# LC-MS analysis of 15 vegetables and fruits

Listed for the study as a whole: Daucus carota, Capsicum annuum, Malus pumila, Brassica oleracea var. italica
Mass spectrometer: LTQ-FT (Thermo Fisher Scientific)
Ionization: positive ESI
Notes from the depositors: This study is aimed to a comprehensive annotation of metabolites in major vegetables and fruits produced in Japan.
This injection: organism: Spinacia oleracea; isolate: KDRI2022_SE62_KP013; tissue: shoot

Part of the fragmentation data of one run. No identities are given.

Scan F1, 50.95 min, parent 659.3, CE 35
mz | int
:-: | :-:
303.1 | 4
506.3 | 4
627.2 | 100

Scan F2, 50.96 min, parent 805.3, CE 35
mz | int
:-: | :-:
522.3 | 93
611.2 | 9
625.3 | 3
643.1 | 94
652.2 | 10
684.2 | 100
737.1 | 4
773.2 | 55

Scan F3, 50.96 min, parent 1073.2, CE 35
mz | int
:-: | :-:
376.3 | 57
852.2 | 41
898.7 | 58
912.1 | 48
954.2 | 36
994.5 | 75
1024.6 | 34
1038.3 | 59
1043.4 | 100
1059.0 | 69

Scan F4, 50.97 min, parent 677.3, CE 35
mz | int
:-: | :-:
371.1 | 12
464.3 | 18
490.2 | 10
522.2 | 33
526.1 | 24
603.3 | 10
629.2 | 19
635.1 | 24
647.2 | 100
661.2 | 31

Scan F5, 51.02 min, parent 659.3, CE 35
mz | int
:-: | :-:
303.2 | 4
506.2 | 4
627.2 | 100

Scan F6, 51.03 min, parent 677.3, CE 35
mz | int
:-: | :-:
199.2 | 16
429.3 | 34
457.6 | 19
520.2 | 71
521.2 | 100
523.3 | 25
646.3 | 67
659.4 | 46
660.4 | 97
661.9 | 17

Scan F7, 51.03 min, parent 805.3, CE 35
mz | int
:-: | :-:
522.2 | 91
611.2 | 15
643.1 | 92
652.2 | 10
684.2 | 100
737.1 | 5
755.2 | 4
773.2 | 68

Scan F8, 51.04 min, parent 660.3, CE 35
mz | int
:-: | :-:
303.1 | 4
506.2 | 4
507.2 | 3
627.2 | 60
628.2 | 100

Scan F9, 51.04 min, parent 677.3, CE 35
mz | int
:-: | :-:
371.2 | 16
464.2 | 15
522.1 | 34
526.2 | 37
603.1 | 15
629.2 | 17
635.2 | 47
647.2 | 100
660.6 | 15
661.2 | 63

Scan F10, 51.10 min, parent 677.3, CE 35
mz | int
:-: | :-:
490.3 | 75
519.9 | 52
538.4 | 52
615.1 | 84
641.2 | 59
645.1 | 100
649.3 | 65
658.9 | 34
659.9 | 67
663.2 | 34

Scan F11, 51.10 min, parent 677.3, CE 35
mz | int
:-: | :-:
388.3 | 6
489.1 | 5
520.5 | 21
521.2 | 44
522.3 | 6
523.3 | 10
533.5 | 14
642.3 | 9
646.2 | 31
660.2 | 100

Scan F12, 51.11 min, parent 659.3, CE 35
mz | int
:-: | :-:
303.1 | 4
506.2 | 3
627.2 | 39
628.2 | 100

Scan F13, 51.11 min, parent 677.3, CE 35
mz | int
:-: | :-:
371.2 | 13
464.3 | 14
522.2 | 30
526.1 | 26
629.2 | 14
635.1 | 33
643.3 | 15
647.2 | 100
660.3 | 21
661.2 | 69

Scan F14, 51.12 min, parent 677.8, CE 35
mz | int
:-: | :-:
326.3 | 15
501.4 | 14
520.3 | 38
521.3 | 14
616.3 | 15
627.3 | 46
641.2 | 14
645.2 | 32
659.3 | 100
660.3 | 30

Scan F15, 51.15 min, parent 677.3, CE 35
mz | int
:-: | :-:
265.3 | 25
321.1 | 29
524.5 | 38
604.1 | 26
631.9 | 31
633.1 | 87
645.2 | 100
649.2 | 60
658.4 | 28
659.4 | 80

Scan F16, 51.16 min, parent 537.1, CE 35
mz | int
:-: | :-:
361.1 | 100

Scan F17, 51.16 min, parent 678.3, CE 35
mz | int
:-: | :-:
356.5 | 7
502.4 | 8
516.3 | 16
520.0 | 12
521.4 | 62
611.4 | 9
628.4 | 6
634.5 | 10
646.3 | 34
660.1 | 100

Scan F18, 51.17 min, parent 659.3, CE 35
mz | int
:-: | :-:
303.2 | 4
506.1 | 4
507.2 | 3
627.2 | 65
628.2 | 100

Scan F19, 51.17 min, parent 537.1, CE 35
mz | int
:-: | :-:
361.1 | 94
362.1 | 100
506.1 | 4

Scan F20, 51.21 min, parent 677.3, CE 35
mz | int
:-: | :-:
441.5 | 15
515.2 | 23
518.9 | 20
520.4 | 100
549.3 | 15
563.8 | 26
577.6 | 15
601.6 | 22
645.1 | 45
659.3 | 32

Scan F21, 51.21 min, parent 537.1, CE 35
mz | int
:-: | :-:
361.1 | 100

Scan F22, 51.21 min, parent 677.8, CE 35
mz | int
:-: | :-:
520.3 | 54
538.9 | 20
599.1 | 20
627.0 | 44
645.0 | 40
646.3 | 37
649.2 | 34
653.6 | 41
659.3 | 100
660.3 | 29

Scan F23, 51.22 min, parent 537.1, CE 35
mz | int
:-: | :-:
361.1 | 100
362.1 | 77
506.2 | 6

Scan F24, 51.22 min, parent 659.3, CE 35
mz | int
:-: | :-:
628.4 | 20
629.2 | 100

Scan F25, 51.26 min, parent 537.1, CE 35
mz | int
:-: | :-:
361.1 | 100

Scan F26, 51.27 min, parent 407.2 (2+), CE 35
mz | int
:-: | :-:
194.0 | 34
222.0 | 17
296.7 | 35
332.1 | 6
384.4 | 7
398.4 | 11
447.3 | 14
592.3 | 100
593.4 | 29
676.3 | 7

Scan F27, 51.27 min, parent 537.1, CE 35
mz | int
:-: | :-:
361.1 | 42
362.1 | 100
506.2 | 13

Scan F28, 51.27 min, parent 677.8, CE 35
mz | int
:-: | :-:
411.3 | 10
429.3 | 12
520.3 | 34
522.2 | 19
627.1 | 24
633.3 | 7
641.3 | 18
645.2 | 56
659.2 | 100
660.3 | 19

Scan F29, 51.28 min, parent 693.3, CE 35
mz | int
:-: | :-:
259.1 | 11
301.1 | 32
319.2 | 45
336.9 | 47
455.3 | 9
643.3 | 27
657.2 | 17
661.3 | 43
674.5 | 37
675.3 | 100

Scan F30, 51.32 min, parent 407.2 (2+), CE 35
mz | int
:-: | :-:
194.1 | 38
222.1 | 20
296.6 | 30
297.2 | 7
332.3 | 9
398.2 | 10
447.2 | 13
592.3 | 100
593.3 | 32
676.4 | 8

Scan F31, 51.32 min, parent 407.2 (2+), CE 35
mz | int
:-: | :-:
146.0 | 7
194.1 | 39
222.0 | 17
296.8 | 35
384.4 | 6
398.3 | 13
447.3 | 12
592.3 | 100
593.3 | 37
676.3 | 8

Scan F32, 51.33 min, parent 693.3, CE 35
mz | int
:-: | :-:
301.2 | 24
319.2 | 58
335.2 | 19
337.0 | 74
455.2 | 29
643.0 | 38
657.2 | 32
661.2 | 63
674.5 | 100
675.2 | 89

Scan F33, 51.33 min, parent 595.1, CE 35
mz | int
:-: | :-:
347.1 | 100
551.1 | 4

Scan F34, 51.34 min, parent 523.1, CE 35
mz | int
:-: | :-:
347.1 | 100

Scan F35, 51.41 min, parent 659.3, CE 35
mz | int
:-: | :-:
303.2 | 4
506.2 | 4
627.2 | 100

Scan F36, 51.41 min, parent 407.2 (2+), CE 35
mz | int
:-: | :-:
146.0 | 6
194.1 | 33
222.0 | 19
296.7 | 33
398.4 | 13
447.3 | 16
592.3 | 100
593.3 | 31
658.3 | 7
676.4 | 6

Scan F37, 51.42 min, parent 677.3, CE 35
mz | int
:-: | :-:
395.3 | 17
413.4 | 8
431.3 | 38
522.2 | 10
629.3 | 24
643.2 | 7
646.6 | 6
647.2 | 37
660.6 | 12
661.2 | 100

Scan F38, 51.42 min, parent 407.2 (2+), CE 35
mz | int
:-: | :-:
194.1 | 32
222.0 | 20
296.8 | 43
332.2 | 9
384.4 | 7
398.4 | 14
447.2 | 11
592.3 | 100
593.3 | 31
594.4 | 6

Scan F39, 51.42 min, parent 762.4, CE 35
mz | int
:-: | :-:
453.2 | 10
599.7 | 5
600.4 | 16
686.3 | 6
712.2 | 10
728.7 | 11
729.5 | 42
730.4 | 100
743.4 | 6
744.2 | 19

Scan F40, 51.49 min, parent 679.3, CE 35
mz | int
:-: | :-:
285.2 | 4
395.3 | 15
413.3 | 7
431.2 | 31
522.3 | 4
611.3 | 4
629.2 | 26
643.2 | 5
647.2 | 21
661.1 | 100

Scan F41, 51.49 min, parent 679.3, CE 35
mz | int
:-: | :-:
395.3 | 25
413.3 | 14
431.3 | 57
432.3 | 21
629.2 | 18
630.2 | 32
647.2 | 18
648.3 | 24
661.2 | 58
662.2 | 100

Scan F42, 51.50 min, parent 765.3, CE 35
mz | int
:-: | :-:
550.2 | 11
576.1 | 22
608.2 | 100
705.2 | 8
715.2 | 10
729.2 | 49
732.3 | 7
733.2 | 58
746.4 | 6
747.2 | 12

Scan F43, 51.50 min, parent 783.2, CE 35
mz | int
:-: | :-:
344.2 | 14
359.1 | 100
606.9 | 5

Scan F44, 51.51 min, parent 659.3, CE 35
mz | int
:-: | :-:
303.2 | 3
506.2 | 4
627.2 | 100

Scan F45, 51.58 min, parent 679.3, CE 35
mz | int
:-: | :-:
395.3 | 9
413.3 | 6
431.3 | 21
504.3 | 3
522.1 | 5
611.3 | 4
629.2 | 26
643.3 | 4
647.3 | 20
661.1 | 100

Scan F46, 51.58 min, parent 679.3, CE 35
mz | int
:-: | :-:
395.3 | 17
413.3 | 9
431.3 | 44
522.1 | 6
629.2 | 27
630.2 | 14
647.2 | 27
648.3 | 13
661.2 | 100
662.2 | 48

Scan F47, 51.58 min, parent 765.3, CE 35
mz | int
:-: | :-:
550.3 | 10
576.2 | 21
608.2 | 100
673.2 | 4
697.2 | 6
705.3 | 8
715.2 | 12
729.2 | 59
733.2 | 58
747.1 | 14

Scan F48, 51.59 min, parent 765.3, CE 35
mz | int
:-: | :-:
550.3 | 13
576.2 | 20
608.2 | 100
609.2 | 22
715.2 | 12
729.2 | 51
730.2 | 15
733.2 | 67
734.2 | 42
747.1 | 15

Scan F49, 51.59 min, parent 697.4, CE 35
mz | int
:-: | :-:
449.1 | 12
521.2 | 11
522.2 | 11
660.9 | 15
661.6 | 16
665.0 | 16
670.8 | 9
678.6 | 21
679.3 | 100
680.3 | 12

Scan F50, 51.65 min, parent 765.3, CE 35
mz | int
:-: | :-:
550.3 | 11
576.2 | 18
608.2 | 100
689.3 | 5
697.2 | 5
705.2 | 8
715.2 | 12
729.2 | 56
733.1 | 67
747.2 | 13

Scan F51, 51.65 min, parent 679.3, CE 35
mz | int
:-: | :-:
395.3 | 17
431.3 | 37
432.4 | 8
522.1 | 7
629.2 | 30
630.3 | 33
647.2 | 27
648.2 | 25
661.2 | 100
662.2 | 94

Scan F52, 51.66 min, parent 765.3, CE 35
mz | int
:-: | :-:
576.2 | 16
608.2 | 93
609.2 | 25
627.2 | 15
729.2 | 45
730.3 | 14
733.2 | 56
734.2 | 100
747.1 | 12
748.2 | 11

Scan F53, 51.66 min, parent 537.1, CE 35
mz | int
:-: | :-:
361.1 | 100

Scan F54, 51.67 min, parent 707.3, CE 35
mz | int
:-: | :-:
550.2 | 33
568.2 | 67
657.3 | 12
675.2 | 100
689.2 | 5

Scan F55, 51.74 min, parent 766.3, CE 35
mz | int
:-: | :-:
448.3 | 9
506.3 | 10
608.1 | 37
609.2 | 13
627.2 | 17
690.3 | 8
716.2 | 9
729.2 | 17
733.2 | 27
734.2 | 100

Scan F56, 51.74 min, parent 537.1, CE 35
mz | int
:-: | :-:
361.1 | 100

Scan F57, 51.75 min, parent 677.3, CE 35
mz | int
:-: | :-:
411.3 | 26
429.3 | 35
514.3 | 9
520.2 | 34
522.2 | 17
627.2 | 26
641.2 | 20
645.2 | 54
658.5 | 27
659.2 | 100

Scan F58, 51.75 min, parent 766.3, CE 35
mz | int
:-: | :-:
448.2 | 9
506.1 | 10
595.2 | 5
609.2 | 8
627.2 | 18
628.2 | 5
690.3 | 7
716.2 | 7
734.2 | 100
735.2 | 40

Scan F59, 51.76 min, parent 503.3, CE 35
mz | int
:-: | :-:
409.0 | 20
415.4 | 55
441.1 | 52
457.2 | 100
471.2 | 55
475.2 | 40
476.2 | 65
481.2 | 24
485.2 | 69
486.2 | 75

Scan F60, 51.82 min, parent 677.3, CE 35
mz | int
:-: | :-:
411.2 | 10
429.3 | 14
514.1 | 7
520.3 | 21
522.3 | 14
627.3 | 14
641.3 | 18
644.5 | 5
645.2 | 28
659.1 | 100
